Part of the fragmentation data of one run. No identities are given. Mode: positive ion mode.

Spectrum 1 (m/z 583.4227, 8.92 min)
over 50% | 583.4207
15 to 50% | 264.2642, 562.5152
4 to 15% | 98.9843, 117.0896, 125.1255, 161.1227, 252.2663, 265.2698, 267.1710, 272.2655, 282.2500, 282.2810, 349.3465, 363.9183, 429.2784, 435.3596, 545.3569, 558.0151, 563.5299, 580.4404, 581.4149

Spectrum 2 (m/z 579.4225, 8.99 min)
over 50% | 579.4226
4 to 15% | 117.0920, 133.0841, 143.0824, 186.1225, 215.1405, 331.2300, 576.4123, 577.4216
up to 4% | 157.1053, 166.9162, 175.1325, 227.2039, 233.1702, 247.2341, 279.2325, 281.2152, 389.2452, 435.3424, 499.2652, 559.4655, 577.3743

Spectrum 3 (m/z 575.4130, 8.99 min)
over 50% | 87.0467, 117.0905, 175.1351, 233.1774, 279.2368
15 to 50% | 98.9867, 139.0893, 142.9377, 169.1269, 173.0617, 186.1210, 215.1420, 234.1715, 244.1667, 273.1881, 291.2136, 292.2211, 390.2581, 447.3099, 457.3482, 524.4029, 559.4825

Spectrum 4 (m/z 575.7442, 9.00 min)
over 50% | 117.0931, 175.1320
15 to 50% | 186.1220, 215.1458, 233.1754, 255.1538, 273.1862, 573.3671
4 to 15% | 81.0316, 89.0590, 115.0787, 124.1177, 135.1189, 169.1035, 176.1281, 176.7906, 204.1541, 262.1847, 277.7260, 302.2108, 559.4582, 573.4121

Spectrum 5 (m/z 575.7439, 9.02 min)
over 50% | 117.0903, 186.1208
15 to 50% | 81.0311, 99.0793, 101.1043, 175.1320, 215.1449, 233.1744, 573.3681, 573.4392
4 to 15% | 87.0461, 88.0477, 115.0798, 118.0946, 132.0672, 137.1104, 143.0794, 195.8048, 221.1537, 234.1834, 273.1826, 349.2574

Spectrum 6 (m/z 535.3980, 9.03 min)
over 50% | 535.3937
15 to 50% | 101.0710, 198.9074, 282.2771
4 to 15% | 149.1301, 180.9006, 184.9279, 199.9050, 202.1303, 217.1614, 281.2943, 283.2821, 305.0603, 307.1042, 368.3574, 415.2417, 473.7650, 475.2951, 477.0250, 501.2544, 532.4080, 533.3118

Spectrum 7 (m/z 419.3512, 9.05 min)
over 50% | 153.0542, 419.3465
15 to 50% | 98.9842
4 to 15% | 97.1021, 99.0427, 125.0600, 135.1157, 138.0877, 155.0547, 175.1494, 177.1731, 251.0435, 311.2962, 348.2908, 363.1920, 377.3287, 389.3095, 417.1804, 417.2726
up to 4% | 239.1426, 249.2210, 417.3964

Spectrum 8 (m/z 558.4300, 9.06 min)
over 50% | 124.0869
15 to 50% | 125.0885
4 to 15% | 98.9855, 123.0942, 126.0668, 126.0874, 169.1241, 262.2522, 515.3173
up to 4% | 81.0701, 99.1162, 117.1054, 123.0557, 127.0856, 129.0910, 247.2229, 267.1714, 499.2597, 537.5007, 556.3881, 556.4338, 556.5357

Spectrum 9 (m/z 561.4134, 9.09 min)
over 50% | 124.0872, 561.4122
15 to 50% | 282.2811, 310.3105, 559.3837
4 to 15% | 98.9847, 125.0737, 125.0895, 126.0675, 262.2465, 281.2962, 309.3334, 476.3524, 515.3128, 531.4526, 559.4729
up to 4% | 85.0435, 267.1770, 299.3041, 329.2394, 422.3974, 559.5236

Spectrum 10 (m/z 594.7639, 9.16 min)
over 50% | 117.0911, 175.1337, 186.1244
15 to 50% | 137.1041, 215.1448, 233.1731, 273.1878, 310.3083
4 to 15% | 81.0346, 116.9938, 149.1354, 173.1202, 176.1330, 204.1498, 216.1448, 255.1568, 291.2149, 313.1861, 400.3759, 591.3908, 591.5588, 592.3694

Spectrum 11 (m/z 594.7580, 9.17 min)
over 50% | 117.0893, 175.1316
15 to 50% | 81.0320, 157.1117, 186.1247, 215.1427, 233.1760, 244.1658, 291.2151, 310.3145
4 to 15% | 99.0793, 100.0955, 183.1417, 228.2115, 240.8386, 245.1669, 327.3330, 369.0951, 416.8227, 485.3396, 505.3575, 592.4645

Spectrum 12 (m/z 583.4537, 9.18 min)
over 50% | 583.4576
4 to 15% | 98.9840, 99.0792, 117.0924, 166.1090, 233.1727, 267.1122, 283.2712, 300.2928, 311.3009, 457.3398, 535.2864, 580.2408, 580.5251, 581.2495, 581.4180
up to 4% | 204.1540, 265.2523, 284.2520, 331.2171, 401.4167, 581.6483

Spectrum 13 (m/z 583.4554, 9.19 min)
over 50% | 583.4547
4 to 15% | 117.0903, 581.4184
up to 4% | 98.9826, 108.0874, 146.1112, 147.0522, 150.1013, 175.1340, 228.8272, 230.1237, 233.1782, 242.1909, 263.2388, 283.2619, 435.3538, 558.0120, 562.5132, 563.5449, 580.5297, 581.2502, 581.9253

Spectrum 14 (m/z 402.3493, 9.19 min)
over 50% | 402.3494
15 to 50% | 136.0546, 138.0687, 177.0909, 400.2832
4 to 15% | 137.0585, 163.0791, 173.0982, 178.0968, 293.1548, 337.1808, 343.2343, 355.2080, 356.2109, 399.7572, 400.3539, 400.4456

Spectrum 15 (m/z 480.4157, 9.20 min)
over 50% | 98.9845
15 to 50% | 436.3629
4 to 15% | 100.9893, 116.9949, 267.1746, 268.1727, 435.3636, 438.3748
up to 4% | 85.1003, 99.9880, 142.9491, 152.0789, 168.0661, 213.0381, 236.8566, 269.1666, 285.1911, 311.1391, 311.9416, 421.2047, 437.3748, 459.4075

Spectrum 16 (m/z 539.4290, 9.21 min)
over 50% | 539.4280
4 to 15% | 282.2824, 283.2824, 524.4983, 537.5436
up to 4% | 102.1279, 104.0625, 109.0783, 119.0884, 142.0266, 193.2019, 225.1658, 252.2687, 284.2936, 299.3057, 300.3097, 373.1072, 462.4026, 472.5030, 479.3184, 522.4850, 536.5876

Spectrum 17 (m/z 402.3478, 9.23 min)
over 50% | 402.3502
15 to 50% | 137.0591, 191.1055
4 to 15% | 109.0666, 120.0593, 121.0648, 133.0888, 136.0488, 138.0631, 145.0644, 151.0733, 173.1108, 177.0919, 189.1617, 261.1770, 339.2650, 347.3119, 360.1778, 382.3543, 384.3727, 400.2663, 400.3174

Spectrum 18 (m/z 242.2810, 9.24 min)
over 50% | 242.2845
4 to 15% | 85.1021, 220.8879
up to 4% | 133.1000, 182.1949, 202.2176

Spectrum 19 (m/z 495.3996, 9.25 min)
over 50% | 98.9844
15 to 50% | 435.3616, 495.4034
4 to 15% | 116.9933, 187.0346, 267.1725, 436.3613, 453.3393, 457.3364
up to 4% | 170.8335, 205.0467, 268.1735, 283.1864, 285.1906, 406.1396, 409.8188, 432.8436, 437.3655, 454.3317, 475.4082, 493.3803, 493.5449

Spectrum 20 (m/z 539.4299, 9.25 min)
over 50% | 282.2766, 539.4276
15 to 50% | 101.0718, 142.0259, 256.2614, 264.2721, 283.2804, 299.3047, 520.5430, 537.5416
4 to 15% | 97.1037, 104.0681, 167.0643, 224.0627, 237.2230, 284.2871, 298.8705, 300.3068, 311.2875, 479.3163, 480.3484, 537.4246

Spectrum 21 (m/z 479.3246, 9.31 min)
over 50% | 98.9848
15 to 50% | 479.3234
4 to 15% | 116.9953, 267.1700, 268.1704, 435.3606
up to 4% | 85.1017, 87.0437, 151.0777, 165.0530, 167.0669, 256.2191, 268.2064, 309.2059, 311.1342, 312.1317, 370.8208, 431.3480, 432.3489, 436.3639

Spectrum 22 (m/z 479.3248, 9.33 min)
over 50% | 98.9846
15 to 50% | 435.3604, 479.3223
4 to 15% | 116.9951, 267.1699, 431.3471, 436.3570
up to 4% | 85.1036, 86.1061, 100.1252, 100.9890, 124.9361, 167.0669, 268.1719, 311.1355, 312.1436, 395.4109, 431.2999, 433.3561, 436.2762, 437.3676, 450.6534

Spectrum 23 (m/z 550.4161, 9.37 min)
over 50% | 550.4178
15 to 50% | 107.0872, 119.0843, 154.9735, 219.1210, 298.3600, 458.3630, 459.3525, 479.3194, 480.3304, 548.4611
4 to 15% | 109.1037, 145.0984, 173.1331, 178.1281, 227.9520, 256.2552, 412.3063, 433.2447, 457.3090, 476.0058, 547.4383

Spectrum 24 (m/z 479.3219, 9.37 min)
over 50% | 98.9849
15 to 50% | 479.3238
4 to 15% | 116.9946, 267.1671, 435.3569, 436.3635
up to 4% | 85.0996, 99.0783, 99.9889, 100.1197, 127.1467, 128.1528, 146.0763, 161.0940, 165.0551, 169.0765, 175.0770, 207.0837, 226.2145, 268.1724, 431.3582, 465.3683

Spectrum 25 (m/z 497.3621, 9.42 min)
over 50% | 98.9846
15 to 50% | 267.1712, 457.3469, 494.5610, 495.5681
4 to 15% | 116.9938, 200.1719, 435.2722, 435.3564, 495.3005, 497.3597
up to 4% | 80.9763, 132.9729, 161.0963, 203.1256, 329.3031, 403.3526, 436.3540, 451.3557, 457.0542, 478.4917, 495.4349

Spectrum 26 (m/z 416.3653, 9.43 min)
over 50% | 151.0742, 416.3643
15 to 50% | 152.0797, 177.0895
4 to 15% | 95.0847, 97.0911, 113.1363, 117.0662, 138.0694, 150.0661, 164.0777, 175.1303, 177.1298, 187.1081, 191.1118, 205.1214, 205.1381, 215.1394, 307.1634, 338.7426, 339.1439, 414.2851

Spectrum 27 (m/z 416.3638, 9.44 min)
over 50% | 151.0743, 416.3659
15 to 50% | 150.0690, 177.0893, 191.1061
4 to 15% | 76.0396, 81.0740, 111.0392, 119.0892, 123.0834, 152.0801, 161.0568, 163.1434, 164.0777, 178.0998, 205.1276, 281.1433, 345.2715, 387.3210, 414.4001
up to 4% | 166.0745, 299.0841

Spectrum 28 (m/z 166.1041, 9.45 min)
over 50% | 124.0863
15 to 50% | 84.0474
4 to 15% | 124.0208, 125.0751, 125.1097, 147.0949
up to 4% | 83.0581

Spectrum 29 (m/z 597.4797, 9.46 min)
over 50% | 597.4713
15 to 50% | 148.0431
4 to 15% | 89.0592, 112.0487, 115.0764, 166.0887, 203.1298, 242.8857, 268.2732, 272.1936, 279.2169, 347.2318, 371.2442, 412.3961, 471.2597, 471.3916, 504.3441, 557.4887, 589.4336, 594.4995, 595.4583, 595.4769

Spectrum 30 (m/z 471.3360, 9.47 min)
over 50% | 471.3331
4 to 15% | 101.0908, 104.9910, 137.0102, 141.1642, 191.1417, 263.2723, 295.0772, 351.2687, 429.2809, 467.5013, 468.3917, 468.5452, 469.3652
up to 4% | 349.1338, 469.4314

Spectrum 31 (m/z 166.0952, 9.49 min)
over 50% | 124.0855, 166.0967
4 to 15% | 83.0651, 84.0465, 123.0904, 125.0724
up to 4% | 81.0723, 84.0635, 95.0579, 120.0780, 148.0841, 149.0729, 150.0843

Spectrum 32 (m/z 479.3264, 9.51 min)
over 50% | 98.9843, 479.3218
15 to 50% | 267.1707, 435.3604
4 to 15% | 116.9934, 124.9377, 431.3544
up to 4% | 93.0704, 113.1313, 167.0584, 268.1867, 274.2459, 285.1785, 286.1831, 311.1356, 311.2959, 312.1418, 406.8089, 420.2710, 432.3476, 436.3668, 437.3669

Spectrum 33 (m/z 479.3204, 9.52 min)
over 50% | 98.9846, 479.3238
15 to 50% | 267.1743, 435.3621
4 to 15% | 116.9960
up to 4% | 85.1013, 100.9863, 115.9034, 124.9257, 124.9380, 155.1121, 163.1062, 256.2994, 311.1318, 324.3228, 374.2877, 394.3192, 397.3166, 436.3459, 463.4925, 476.4044, 477.3340

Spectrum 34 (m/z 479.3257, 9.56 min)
over 50% | 98.9849, 479.3232
15 to 50% | 267.1692, 435.3597
4 to 15% | 116.9953, 124.9368, 256.2661, 311.1382, 436.3641
up to 4% | 85.9940, 95.0861, 140.9590, 228.2308, 239.1522, 239.9537, 286.1235, 294.1714, 311.0949, 432.3628, 437.3795, 477.0013, 477.2745

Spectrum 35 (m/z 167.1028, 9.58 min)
over 50% | 124.0864
4 to 15% | 125.0748, 148.0868, 167.1011
up to 4% | 85.0385, 121.0625, 149.0918, 150.0655

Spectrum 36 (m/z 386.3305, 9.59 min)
over 50% | 89.8736, 131.0829, 133.0862, 177.1039, 215.2271, 229.1472, 237.1633, 370.3085
15 to 50% | 97.0663, 114.0901, 161.1346, 171.1064, 230.1521, 283.1480, 338.3350, 384.2728, 384.3649

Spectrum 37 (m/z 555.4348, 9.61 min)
over 50% | 555.4351
15 to 50% | 124.0877
4 to 15% | 87.0401, 123.0504, 123.0952, 125.0708, 143.0872, 168.1797, 171.1400, 202.9003, 203.1286, 221.1279, 253.9561, 255.2260, 330.0488, 356.1988, 417.3676, 475.2001, 537.3823, 553.0093, 553.3471, 553.5267

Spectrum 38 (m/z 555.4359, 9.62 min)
over 50% | 555.4376
4 to 15% | 117.0644, 124.0856, 160.0775, 219.1134, 553.5351
up to 4% | 87.0455, 99.0815, 117.0891, 133.0869, 151.1019, 211.1964, 221.2258, 232.1249, 269.1482, 280.2668, 285.2955, 311.2894, 314.3279, 333.3029, 440.0448, 553.3618

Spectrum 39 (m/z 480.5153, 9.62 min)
over 50% | 480.5084
15 to 50% | 98.9849
4 to 15% | 96.0918, 124.9364, 170.1760, 199.2065, 228.2281, 229.2324, 256.2581, 257.2639, 284.2957, 359.2026, 371.7887, 372.2042, 435.3492, 436.3298, 459.4653, 478.5049, 478.5424
up to 4% | 116.9935, 201.1649, 269.1780

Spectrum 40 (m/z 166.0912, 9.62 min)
over 50% | 124.0859
4 to 15% | 125.0879, 148.1138
up to 4% | 84.0454, 138.1042, 149.0734

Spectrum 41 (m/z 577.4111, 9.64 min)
over 50% | 575.3831
15 to 50% | 203.1900, 207.1200, 225.1864, 247.0909, 327.3312, 369.0459, 474.4158, 517.4181
4 to 15% | 159.1181, 243.2290, 283.2609, 315.2353, 360.3424, 438.4986, 477.4059, 507.3494, 515.4550, 518.4157, 541.4587, 563.3700, 575.3029

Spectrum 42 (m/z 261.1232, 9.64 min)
over 50% | 215.1157

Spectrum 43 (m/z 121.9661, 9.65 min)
over 50% | 121.9662
4 to 15% | 122.0101, 122.0678
up to 4% | 122.0613

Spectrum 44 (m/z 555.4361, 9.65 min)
over 50% | 555.4374
15 to 50% | 124.0856
4 to 15% | 85.1046, 111.0422, 123.0891, 144.1042, 160.0788, 189.1645, 199.1104, 247.2457, 268.2644, 284.2710, 285.0078, 311.1872, 313.1995, 371.1113, 500.2727, 518.4993, 535.5145, 553.2874, 553.3713, 553.8828

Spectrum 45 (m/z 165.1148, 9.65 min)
over 50% | 124.0874, 165.1142
15 to 50% | 83.0605, 147.0867, 148.0820
4 to 15% | 120.9680, 124.0651, 125.0859, 136.0892, 149.0856

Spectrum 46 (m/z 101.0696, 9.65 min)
over 50% | 101.0712
4 to 15% | 100.0748

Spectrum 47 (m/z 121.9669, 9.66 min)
over 50% | 121.9669
4 to 15% | 122.0535, 122.0690, 122.0958

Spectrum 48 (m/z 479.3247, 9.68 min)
over 50% | 479.3242
15 to 50% | 98.9866, 311.1405, 435.3582
4 to 15% | 124.9370, 142.9505, 160.0222, 227.1792, 265.1912, 267.1698, 268.1736, 269.1816, 285.1830, 289.0561, 291.1945, 430.9411, 431.3650, 432.3522, 435.3208, 436.9696, 450.3498, 476.2942

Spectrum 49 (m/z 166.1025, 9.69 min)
over 50% | 124.0865
4 to 15% | 84.0477, 123.0949, 125.0821, 126.0723, 138.0927, 148.0860
up to 4% | 83.0643, 152.9488

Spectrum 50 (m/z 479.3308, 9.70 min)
over 50% | 98.9847
4 to 15% | 97.0260, 116.9930, 124.9389, 135.0071, 142.9577, 165.0890, 181.1935, 267.1695, 311.1369, 343.1873, 348.3111, 431.3500, 435.3718, 465.3653, 476.4413, 477.3072, 477.3837
up to 4% | 207.0897, 420.3399, 474.9778, 476.3132

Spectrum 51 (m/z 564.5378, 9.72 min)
over 50% | 546.5216, 564.5380
15 to 50% | 282.2765, 283.2827, 284.2932, 544.5097, 561.3341, 562.3316
4 to 15% | 109.1032, 245.2283, 254.2694, 262.2487, 266.2840, 267.2744, 299.3024, 310.3114, 514.5718, 528.5073, 547.5306, 548.5379, 561.3715, 561.5845

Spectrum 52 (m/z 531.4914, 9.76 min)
over 50% | 531.4854
4 to 15% | 101.0702, 119.0889, 134.1083, 163.1086, 233.1160, 255.2379, 289.1549, 429.3487, 505.2562, 511.4214, 514.5109, 528.5571, 529.3392, 529.4525

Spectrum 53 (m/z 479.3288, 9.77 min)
over 50% | 479.3222
15 to 50% | 98.9853
4 to 15% | 125.0874, 169.0696, 263.0887, 267.1762, 292.2264, 311.1412, 435.3618
up to 4% | 99.1161, 219.1674, 240.2696, 313.1509, 419.2654

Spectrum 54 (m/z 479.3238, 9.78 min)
over 50% | 479.3220
15 to 50% | 98.9831
4 to 15% | 124.9333, 267.1715, 311.1351, 435.3669
up to 4% | 100.9873, 268.1701, 277.1038, 277.2071, 291.2307, 315.2314, 321.2307, 420.2465, 432.3703, 436.3810, 463.5225, 465.2643, 476.8503, 477.1853, 477.2377, 477.3061

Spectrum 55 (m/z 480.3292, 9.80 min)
over 50% | 98.9856, 480.3254
15 to 50% | 87.0441, 124.9336, 311.1344, 361.2709
4 to 15% | 133.0823, 167.0687, 185.1920, 215.1437, 242.2814, 251.1366, 267.1884, 268.1770, 281.2428, 343.2059, 435.3671, 436.3791, 442.2079, 465.3676, 477.4509

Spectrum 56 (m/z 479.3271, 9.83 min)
over 50% | 479.3221
15 to 50% | 98.9826
4 to 15% | 81.0712, 124.9363, 256.2796, 267.1789, 311.1356, 312.1389, 436.3720, 445.2327, 476.4205, 477.3112
up to 4% | 175.0768, 272.0358, 357.2177, 431.3546, 432.3537, 432.9431, 435.3329, 438.9961, 474.4304

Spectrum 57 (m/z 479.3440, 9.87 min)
over 50% | 98.9851
15 to 50% | 113.1353, 116.9931, 165.0539, 173.0054, 227.2032, 311.1347, 377.0380
4 to 15% | 124.9350, 158.9663, 229.1874, 267.1780, 435.3535, 437.9848, 450.3402, 477.2499, 477.3024, 477.3969, 477.5115

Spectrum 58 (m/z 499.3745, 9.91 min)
over 50% | 499.3745
15 to 50% | 133.0247
4 to 15% | 87.0454, 100.9859, 116.9172, 147.1165, 157.0961, 205.1362, 307.2647, 413.3427, 457.3379, 458.3555, 475.4134, 495.5655, 496.1215, 497.2420
up to 4% | 98.9843, 219.1249, 282.2739, 325.8275, 436.2903, 496.5563

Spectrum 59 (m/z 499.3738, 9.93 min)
over 50% | 499.3732
15 to 50% | 133.0232
4 to 15% | 121.0975, 165.0916, 411.3141, 457.2661, 457.3435, 497.3331
up to 4% | 87.0467, 139.0203, 221.1346, 303.6965, 365.3058, 458.3494, 480.4305, 497.2157

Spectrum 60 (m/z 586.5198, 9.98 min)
over 50% | 586.5117
15 to 50% | 344.2144, 548.5315, 566.5834, 583.4182, 584.3929
4 to 15% | 81.0328, 89.0583, 161.1297, 170.0312, 200.1596, 216.9288, 231.2129, 280.2699, 283.2472, 285.2576, 298.3055, 311.2947, 312.3143, 584.4561, 584.5254, 584.5820

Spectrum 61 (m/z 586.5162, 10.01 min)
over 50% | 586.5163
4 to 15% | 80.0560, 83.0890, 102.0679, 121.0470, 145.0237, 147.1127, 151.0813, 161.1296, 218.0412, 242.1917, 263.9553, 280.2926, 283.2856, 284.2529, 313.2881, 397.2885, 419.0448, 541.0792, 566.5457, 584.4414, 584.5528

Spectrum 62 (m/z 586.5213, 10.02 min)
over 50% | 586.5150
15 to 50% | 566.5491, 584.5781
4 to 15% | 107.9705, 149.1299, 175.1140, 236.1529, 244.1223, 279.2304, 284.2668, 298.3077, 303.2147, 311.2924, 317.8616, 357.3150, 413.9651, 437.2223, 537.5211, 546.3580, 582.6426, 582.8691, 583.3653

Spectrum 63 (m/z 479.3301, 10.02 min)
over 50% | 98.9851, 267.1693
15 to 50% | 107.9656, 116.9915, 199.9103, 311.1320, 348.2373, 435.3484, 440.0919, 477.3517
4 to 15% | 124.9333, 170.0362, 193.0865, 247.1172, 292.2215, 336.9713, 359.2207, 436.3741, 477.2570

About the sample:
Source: Homo sapiens
Acquired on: maXis impact HD
Extract: 90% ethanol-water
Method: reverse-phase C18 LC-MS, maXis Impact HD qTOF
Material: stool (fecal swab)
Study: American Gut Phase 1 - Metabolomics
